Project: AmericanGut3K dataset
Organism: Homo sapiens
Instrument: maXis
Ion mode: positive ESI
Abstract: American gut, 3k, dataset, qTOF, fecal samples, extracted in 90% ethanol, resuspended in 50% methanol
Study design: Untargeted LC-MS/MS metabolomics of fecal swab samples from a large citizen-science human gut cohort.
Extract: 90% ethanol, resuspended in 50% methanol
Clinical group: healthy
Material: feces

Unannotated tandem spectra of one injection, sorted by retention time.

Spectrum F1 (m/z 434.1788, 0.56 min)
150.0001 30
169.0927 100
170.9535 29
172.0768 27
180.0890 27
183.1198 29
186.1003 47
209.0566 24
227.1595 25
236.0883 29
236.1151 31
246.1077 26
258.1216 27
272.1577 33
273.1541 32
275.1623 29
292.1768 24
292.9321 23
299.1196 25
323.1557 25
335.1081 40
335.1558 32
342.8010 29
347.1543 23
347.2092 25
375.0966 30
375.1672 27
392.1761 90
393.1820 26
415.1738 24
416.1789 67
417.1592 40
432.0957 43
432.1728 25
432.2018 29
432.2397 43

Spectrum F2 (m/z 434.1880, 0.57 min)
112.1094 4
116.0688 4
128.0706 5
146.0246 5
160.0640 4
164.9902 4
169.0943 4
170.0751 4
183.0606 4
189.0597 5
192.1100 5
202.0729 6
203.0650 5
215.0266 6
224.0254 5
240.0732 4
264.0267 9
264.1219 5
266.9809 4
274.1422 4
316.1467 6
319.2256 7
323.1617 7
333.9666 5
338.1340 5
348.1489 6
352.2422 4
358.1593 4
362.0456 5
377.0016 4
392.0495 4
393.1761 4
405.1729 4
407.0600 4
416.0431 4
434.1902 100

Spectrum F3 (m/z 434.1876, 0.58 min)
129.0648 5
141.1184 6
143.0257 4
151.0893 4
153.1031 5
155.1168 4
159.0575 7
169.0964 5
169.1185 3
170.1246 4
177.0911 4
183.1497 3
188.0587 4
201.0690 16
202.0649 3
230.0917 3
235.0577 3
262.1016 4
274.0041 3
275.0850 3
277.0401 3
278.9963 3
306.1234 7
307.1336 4
319.9424 4
323.1079 4
323.1567 5
352.1266 3
373.8504 3
374.9618 3
393.1723 5
411.0205 5
419.1912 3
432.2196 7
432.6539 4
434.1887 100

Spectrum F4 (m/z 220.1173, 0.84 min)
86.0983 7
90.0550 12
113.0613 6
116.0316 11
132.1014 44
142.0832 5
149.0611 5
154.0511 6
173.1253 15
174.1046 6
184.0943 22
188.0505 4
201.0873 4
201.1185 4
202.0858 7
202.1078 54
203.1076 5
210.1164 7
218.1122 9
220.1147 100

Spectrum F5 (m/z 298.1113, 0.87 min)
91.0520 3
119.0719 7
120.0783 17
121.0898 4
131.0540 8
132.0799 7
144.0816 8
148.0356 4
166.0775 3
167.0860 3
178.0596 4
190.0865 5
208.0971 6
216.1024 10
226.0823 4
234.1115 35
235.1197 4
244.0938 9
249.1342 3
252.1176 7
262.1080 23
280.1179 100
281.1206 23

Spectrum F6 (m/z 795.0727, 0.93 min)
171.0905 8
172.0409 5
174.0495 9
247.0198 5
252.0596 5
281.0342 8
303.1783 13
308.0303 8
355.9274 6
358.9978 6
388.1664 9
389.9800 8
406.8575 6
459.9342 6
470.4992 9
542.0288 6
544.0551 10
568.9973 9
572.0845 8
572.6081 6
580.8716 6
608.2261 6
636.5730 9
643.9351 7
644.0135 100
644.0856 7
644.9608 6
645.0188 19
646.0093 9
648.5120 10
677.0325 13
705.9967 7
729.9352 8
737.0544 6
752.9985 7
774.3234 7

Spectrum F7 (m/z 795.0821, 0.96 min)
174.0473 5
175.0538 6
208.0975 7
270.0356 10
280.0006 8
282.0356 6
283.1318 10
353.3670 6
396.9269 5
397.9786 6
419.0167 6
433.9643 5
489.0329 8
500.9842 10
505.9582 6
513.1346 7
564.0455 5
564.8182 9
574.0099 5
589.9543 6
595.1887 7
607.1669 9
622.0250 10
633.0187 8
640.0226 5
643.8982 6
643.9280 6
644.0172 100
645.0200 26
668.0439 9
668.3694 8
677.9625 7
692.0309 11
729.9356 13
733.9702 6
761.6686 6

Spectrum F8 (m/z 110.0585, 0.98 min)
87.0006 6
92.0482 11
96.0085 10
110.0578 100

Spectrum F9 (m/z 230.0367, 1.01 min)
127.0410 85
130.0849 51
143.0800 68
152.0738 73
168.1151 63
182.9395 63
185.1025 63
188.9227 46
189.0587 85
193.0489 59
198.0371 100
204.0043 83

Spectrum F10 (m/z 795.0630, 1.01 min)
174.0458 19
225.9929 6
266.0273 7
316.0903 12
390.4806 8
413.8286 7
413.8582 9
415.0315 11
421.8961 5
423.0071 6
424.3200 5
438.9780 9
495.4605 6
496.5181 10
502.0414 5
538.0193 6
580.0101 6
587.9128 5
602.0342 10
604.0863 6
604.8576 13
621.6048 5
643.7625 6
643.8909 11
644.0135 100
645.0188 22
646.0079 6
647.4665 6
648.5026 5
653.3790 9
678.9564 9
705.8927 6
733.9201 11
775.6589 6
792.3448 6

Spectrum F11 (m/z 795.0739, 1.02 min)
174.0543 13
250.0652 4
320.1199 5
371.9902 4
372.2964 4
402.4192 3
453.1381 3
512.1232 6
550.3875 4
557.6179 4
561.9417 3
569.7713 4
591.0168 4
600.5827 5
622.0317 5
641.3569 4
643.1863 4
643.9230 3
644.0067 100
645.0118 19
646.0201 3
650.0440 3
675.1983 3
689.0029 3
704.2152 4
720.9224 4
749.9977 4

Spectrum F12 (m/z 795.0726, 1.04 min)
163.0605 10
173.0764 8
174.0557 15
236.9456 6
349.8914 8
351.9659 10
355.0099 8
382.9720 7
422.0411 8
447.9236 8
455.0316 6
458.5293 9
462.5520 9
506.7874 6
520.0721 11
522.6541 6
527.0158 6
550.3755 8
588.0027 7
588.8272 5
601.5741 8
604.9571 6
643.9307 6
644.0060 100
645.0134 20
645.2949 7
648.8683 7
672.0139 9
679.9736 7
697.1115 8
712.9210 6
716.0913 7
731.0676 11
747.9686 6
751.9470 9
759.1718 8

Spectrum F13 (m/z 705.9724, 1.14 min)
209.0857 7
227.0203 5
254.8885 9
284.9431 10
296.0525 8
418.8410 9
475.9854 6
507.2209 6
522.0898 8
527.9628 8
534.1233 8
538.0211 10
549.6078 10
553.0181 17
561.9797 6
568.0737 6
581.5092 10
582.8383 8
602.0074 6
603.0229 7
606.9705 7
637.9751 7
644.0119 100
644.9949 13
657.9695 5
677.9803 6
703.3767 6

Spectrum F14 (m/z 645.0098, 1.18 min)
255.0833 30
422.0865 30
435.0047 26
452.1557 59
469.9091 36
474.0605 26
489.8777 43
499.0299 26
583.0183 38
590.9630 39
619.0613 28
645.0147 100

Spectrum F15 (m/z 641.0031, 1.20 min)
211.0772 45
396.7680 89
412.8375 57
424.8499 66
429.0084 72
429.1313 34
444.1777 47
453.9937 32
477.9904 36
479.9832 40
486.5902 30
497.1835 57
501.7720 47
505.7649 40
518.0098 38
521.8994 43
558.8205 36
578.9843 34
587.1281 38
598.3400 32
602.0235 100
603.0159 60
611.9714 36
622.0256 49
641.0020 43

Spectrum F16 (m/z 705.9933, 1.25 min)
212.9169 8
250.9204 10
254.1014 12
290.9242 6
322.9376 5
353.8534 7
386.9006 7
446.8648 5
449.9071 14
453.3687 11
462.2713 11
510.5545 10
594.0200 7
601.9957 5
617.0200 8
621.4340 9
622.0076 7
623.0257 5
640.4838 8
644.0076 100
645.0127 17
649.0663 8
649.1634 8
653.6766 9
664.2247 9
672.9530 6
690.0233 6
696.9594 13
703.2614 6
703.9882 8

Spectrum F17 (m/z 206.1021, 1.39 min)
118.0626 13
132.0820 7
133.0829 5
142.0626 8
143.0721 6
144.0796 8
146.0586 34
147.0622 4
159.0916 13
176.0544 4
188.0701 100
189.0715 25
206.1049 4

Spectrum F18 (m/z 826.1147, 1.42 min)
146.0642 7
188.0707 18
205.0939 35
232.9194 6
267.9392 6
319.7903 5
323.9600 5
329.9592 5
330.9088 7
336.9498 5
372.9800 7
404.1123 6
412.9446 6
420.7592 8
456.0078 8
478.9814 10
514.8785 6
538.0060 8
539.0325 8
540.0124 10
555.0905 4
561.9995 7
585.0753 4
614.0146 7
621.9675 6
622.0280 100
622.9861 4
623.0303 18
624.0257 10
644.0010 12
644.6589 4
705.9886 5
736.5695 6
775.9985 9
780.8967 6
815.0016 10

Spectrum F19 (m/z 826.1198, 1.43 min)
164.9279 6
174.0887 6
188.0724 21
205.0956 23
206.0977 12
207.1005 7
234.8138 8
269.9387 13
290.9318 6
345.0644 8
348.1489 5
391.9744 6
413.9809 11
416.0272 10
417.9442 6
441.8483 6
492.9924 5
494.8639 8
516.6998 6
522.8428 5
540.0135 16
571.0877 5
584.0225 5
621.9250 7
622.0302 100
622.9857 5
623.0200 14
624.0340 6
644.0179 10
662.8297 5
672.0701 8
689.0415 6
711.8685 12
722.9010 6
747.9276 6
779.1649 7

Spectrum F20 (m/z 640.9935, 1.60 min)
163.1423 40
188.0277 48
205.9660 88
213.9145 48
228.9091 56
240.0873 50
331.1130 40
336.9236 33
341.9314 63
379.9763 33
394.2930 44
413.1286 50
415.9660 48
426.8241 31
445.0941 38
447.0948 37
455.9962 44
470.8851 67
476.7485 38
504.7586 38
504.9447 33
519.0085 42
519.9182 54
553.3384 83
561.8591 46
562.0062 35
581.2109 54
593.0394 38
602.0196 100
603.0278 42

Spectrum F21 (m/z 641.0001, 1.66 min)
159.0531 33
204.9751 44
225.1011 20
228.9727 20
236.9499 25
296.9303 27
350.9491 35
353.9612 25
379.9616 21
390.1049 29
396.9860 34
459.0077 38
463.1617 25
474.5361 39
480.9842 28
486.8434 21
489.0061 27
496.0916 34
501.9873 28
530.1355 49
530.8860 28
538.0197 21
554.0867 22
559.3346 24
568.0027 21
572.3211 29
575.8382 29
582.0168 42
599.2208 24
601.8585 24
602.0174 100
603.0232 49
603.1545 26
618.9050 24
619.3027 29
622.0363 22

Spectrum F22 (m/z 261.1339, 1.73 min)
84.0819 45
124.0735 36
132.1015 100
182.1509 47
184.9265 30
218.9550 45
222.9601 36
229.9395 52
239.0173 41
242.1222 48
246.0489 50
255.1193 48

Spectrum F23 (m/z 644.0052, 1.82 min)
245.0552 7
248.9201 5
310.9500 8
362.9531 6
415.0711 7
434.0134 5
444.1293 8
519.9959 6
537.9739 7
562.0416 4
582.0193 4
595.2601 5
602.0377 7
622.0247 5
629.2293 5
640.9974 15
644.0090 100

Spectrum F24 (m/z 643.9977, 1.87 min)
194.0986 71
258.0953 52
261.9157 50
268.1308 79
276.1128 43
310.0020 38
316.0640 90
330.1719 45
336.0992 52
345.1335 40
351.0221 50
353.9404 67
357.2292 43
357.4357 100
365.9515 52
387.0808 52
413.0197 48
445.0828 38
453.9853 83
465.2030 40
473.9870 60
506.1717 64
508.5766 52
549.0534 69
551.1616 38
577.0813 71
602.0071 79
609.2103 48
621.9620 45
627.1090 43
641.4786 55

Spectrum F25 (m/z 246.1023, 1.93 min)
86.0954 48
130.0839 64
132.0853 83
137.9629 60
150.9709 52
184.0715 57
185.0023 71
193.1258 52
198.9238 86
212.9860 62
213.0713 67
223.9388 62
229.0109 52
243.0630 55
244.0724 45
246.1004 100

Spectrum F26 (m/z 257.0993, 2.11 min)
160.0498 9
162.0580 9
170.0832 9
186.1261 6
195.0295 5
196.8545 6
207.0456 6
215.0911 5
219.1976 10
234.1340 7
239.0943 5
239.1468 25
240.9045 6
248.0777 8
250.9462 8
252.0293 12
257.0987 100

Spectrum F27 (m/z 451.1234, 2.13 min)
110.0699 8
120.0636 7
131.0815 6
175.0069 6
177.0531 6
185.0347 8
185.9961 5
187.0246 9
202.0231 8
203.0528 5
217.0499 7
220.1496 11
226.1159 5
237.1162 7
239.0092 6
243.1201 9
247.0013 7
248.9585 8
256.0489 6
258.0033 13
267.1032 5
276.0838 9
282.0348 5
290.1107 6
293.1874 7
296.1026 6
312.9894 7
314.9983 5
322.1423 6
331.1722 28
361.0305 7
390.1380 6
422.1352 5
427.0111 7
431.1913 8
451.1170 100

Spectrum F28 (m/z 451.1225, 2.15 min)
115.0510 10
137.0178 10
147.1175 8
158.0850 6
160.0267 9
213.1039 5
225.0989 7
232.1448 5
234.7911 8
258.8100 6
265.1006 8
268.1651 6
269.1543 5
272.0853 9
272.1388 8
274.9569 7
284.0488 5
287.1145 9
309.0763 5
315.2906 7
321.2189 8
324.0244 10
324.0944 7
331.1696 18
341.1036 10
343.0731 8
381.2168 10
388.2892 5
393.3586 5
397.2134 5
400.1384 6
448.2104 7
449.2261 5
451.1257 100

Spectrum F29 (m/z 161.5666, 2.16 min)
84.9441 9
100.9877 10
113.0371 9
116.0505 10
117.0378 25
120.0821 6
120.9735 6
121.9696 9
124.9947 10
125.0340 10
126.0429 25
129.0486 8
139.0509 100
145.0179 58
146.1229 12
148.0593 53
152.0605 6
152.9935 10

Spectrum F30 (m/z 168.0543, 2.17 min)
84.9586 27
125.9848 10
126.0443 7
135.0498 6
139.0507 52
143.9939 7
145.0157 7
145.9955 5
146.1091 7
147.0430 4
151.0945 4
155.0452 6
168.0556 100

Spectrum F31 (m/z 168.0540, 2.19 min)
84.9593 24
86.0974 4
113.0360 4
121.0145 5
125.9887 16
126.0454 15
139.0518 16
145.0155 4
145.0566 5
146.0979 5
147.0358 5
148.0613 4
151.0930 4
155.0433 13
162.0067 3
163.0271 5
168.0535 100

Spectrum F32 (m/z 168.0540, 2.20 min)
84.9585 26
85.9668 5
86.9567 4
102.9652 5
125.9904 11
126.0436 12
134.0289 6
135.0470 6
139.0509 22
141.0492 7
142.0409 6
142.0774 4
143.0337 6
143.9961 10
148.0535 16
156.9661 7
162.0030 3
168.0540 100

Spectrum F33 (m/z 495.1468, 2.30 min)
116.0603 3
181.1036 3
212.1029 2
220.0760 3
224.0426 3
232.0696 3
237.0557 3
241.0873 2
241.1699 3
242.2573 3
265.1031 3
266.0813 4
277.1070 2
278.2141 3
284.0756 3
309.1508 3
311.1614 3
315.6926 3
319.1930 3
331.0906 3
355.1548 3
376.2256 3
394.2074 2
403.0100 3
432.1861 3
442.0201 2
447.0518 2
449.1313 3
459.1141 2
467.2088 3
469.8983 2
477.1342 3
489.7380 3
493.1636 3
493.2464 3
495.1476 100

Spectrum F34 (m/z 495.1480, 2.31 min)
126.9433 4
155.0882 6
167.0880 4
177.1164 7
198.1054 6
200.0897 6
202.0483 4
237.0472 4
248.1229 6
249.0617 5
252.1746 4
262.8515 4
281.1273 4
302.0404 5
303.1386 4
305.1663 7
309.1129 5
313.1953 5
321.0701 4
324.0186 5
350.6830 5
351.1938 4
351.3588 6
364.2693 6
375.1990 12
376.2017 5
433.1577 4
457.2117 4
476.1944 4
480.2401 6
488.6622 4
492.2019 7
493.1432 7
493.1848 5
493.2714 4
495.1460 100

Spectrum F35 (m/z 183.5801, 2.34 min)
97.9692 10
100.9902 3
103.0546 4
104.0287 4
117.0369 4
119.0030 3
124.9883 4
126.0421 23
126.9721 4
130.0484 6
135.0499 4
137.0116 3
139.0495 8
141.9586 4
145.0173 26
145.1631 8
148.0580 13
158.9922 4
159.9720 8
161.0150 10
161.0647 100
163.0261 21
163.0723 4
164.0251 4
181.0477 5

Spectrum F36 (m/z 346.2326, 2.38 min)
89.0595 40
133.0854 39
177.1118 16
327.2012 100
328.2043 27
329.2061 6
344.2282 5

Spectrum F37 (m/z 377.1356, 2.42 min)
81.0728 4
84.0676 5
88.0415 5
120.0838 7
131.0747 4
139.0371 4
141.0639 4
153.0716 4
154.0308 4
155.1179 4
160.0759 4
168.0480 4
168.0753 4
181.0508 4
191.1002 4
200.1334 8
207.0504 4
212.1003 4
214.0089 5
247.1128 4
250.0422 4
264.1382 3
291.1065 4
314.0878 4
315.1194 4
319.1419 16
324.1638 4
330.0710 4
330.1365 6
331.1492 6
347.1703 7
350.0393 6
358.1998 3
359.2181 4
375.2572 6
377.1407 100

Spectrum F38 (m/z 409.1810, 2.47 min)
207.0506 2
233.0657 3
252.0911 2
275.1093 2
287.1429 2
300.6898 2
363.1667 3
407.1187 2
407.1876 60
409.1838 100

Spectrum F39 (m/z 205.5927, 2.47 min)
89.0569 8
104.0299 6
119.0009 4
124.9917 3
126.0437 11
127.0477 7
136.9909 3
139.0520 19
145.0158 18
147.0487 4
148.0579 4
151.0275 4
153.9804 3
154.0534 3
160.0554 4
161.0648 86
163.0252 36
172.9935 4
181.0374 9
183.0778 100
184.0807 5
185.0702 4
189.0414 12

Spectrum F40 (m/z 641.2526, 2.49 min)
89.0593 14
133.0853 27
156.0101 12
177.1113 11
271.0318 16
371.2269 100
372.2306 21
373.2316 3
